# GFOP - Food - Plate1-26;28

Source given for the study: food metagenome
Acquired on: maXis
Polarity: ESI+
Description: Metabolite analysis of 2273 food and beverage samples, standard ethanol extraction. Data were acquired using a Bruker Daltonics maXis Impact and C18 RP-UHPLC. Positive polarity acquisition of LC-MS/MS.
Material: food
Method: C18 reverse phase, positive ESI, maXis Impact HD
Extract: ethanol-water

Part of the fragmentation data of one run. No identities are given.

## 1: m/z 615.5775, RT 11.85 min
  615.5818=100
  615.4484=3

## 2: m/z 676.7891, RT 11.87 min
  676.7864=100
  661.7835=5
  607.3941=5

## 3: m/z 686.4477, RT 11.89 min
  686.4495=100
  670.7778=5
  683.4360=3
  671.1136=3
  671.4503=3
  684.4540=2
  135.0047=2
  649.4126=2

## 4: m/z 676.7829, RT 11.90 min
  676.7858=100
  662.1155=6
  661.7729=6

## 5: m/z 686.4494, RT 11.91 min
  686.4503=100
  670.7819=5
  671.4510=4
  671.1163=4
  683.4387=2
  475.2777=2
  481.3141=2
  591.3642=2
  533.3246=2
  651.7621=2
  389.2587=2
  672.1215=2

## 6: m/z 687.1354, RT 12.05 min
  687.1349=100
  685.4349=13
  496.3301=2
  467.3109=2
  684.4412=1

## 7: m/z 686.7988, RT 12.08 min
  686.8000=100
  616.4915=4
  615.4966=2
  467.3068=2
  505.3296=2
  438.2698=1
  438.7896=1

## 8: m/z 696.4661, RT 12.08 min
  696.4659=100
  681.4691=7

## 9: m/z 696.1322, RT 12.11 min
  696.1311=100
  681.1335=6
  693.5461=5
  681.4639=5
  680.7995=4

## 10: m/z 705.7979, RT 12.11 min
  705.8015=100
  686.7972=13
  690.8021=8
  690.1231=6
  687.4683=6
  687.1312=6
  394.2356=5

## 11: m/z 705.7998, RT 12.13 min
  705.7998=100
  690.1361=8
  690.7957=5
  686.8029=5
  690.4592=5
  687.4555=4
  641.5042=3
  452.2877=3
  686.1130=3
  539.3585=3
  394.2430=2

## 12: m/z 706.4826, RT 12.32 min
  706.4813=100
  706.1466=82
  706.8177=53
  705.7982=27
  705.4630=21
  706.7143=2

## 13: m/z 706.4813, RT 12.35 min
  706.4832=100
  496.3349=3
  438.2870=2
  506.3226=2
  467.3067=2
  380.2365=2

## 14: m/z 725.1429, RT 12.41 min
  725.1471=100
  685.4363=15
  706.8120=9
  706.4744=8
  706.1606=6
  709.4730=6
  709.8043=5
  710.4844=5
  721.5177=4

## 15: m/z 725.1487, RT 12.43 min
  725.1460=100
  685.4317=8
  709.4742=8
  706.4860=6
  710.1538=4
  721.4808=4
  686.4349=3
  707.4543=3
  423.2690=3
  533.3320=3

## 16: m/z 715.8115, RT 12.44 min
  715.8154=100
  712.4295=16
  713.4393=16
  700.1362=9
  700.8151=6
  184.0749=5

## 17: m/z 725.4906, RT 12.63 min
  725.4919=100
  685.4261=14
  686.4498=9
  496.3458=6

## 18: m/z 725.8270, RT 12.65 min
  725.8273=100
  685.4464=6
  467.3182=5
  129.9870=5

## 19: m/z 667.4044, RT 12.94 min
  667.4048=100
  646.9352=6

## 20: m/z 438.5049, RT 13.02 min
  438.5043=100
  135.0037=14
  436.4857=5
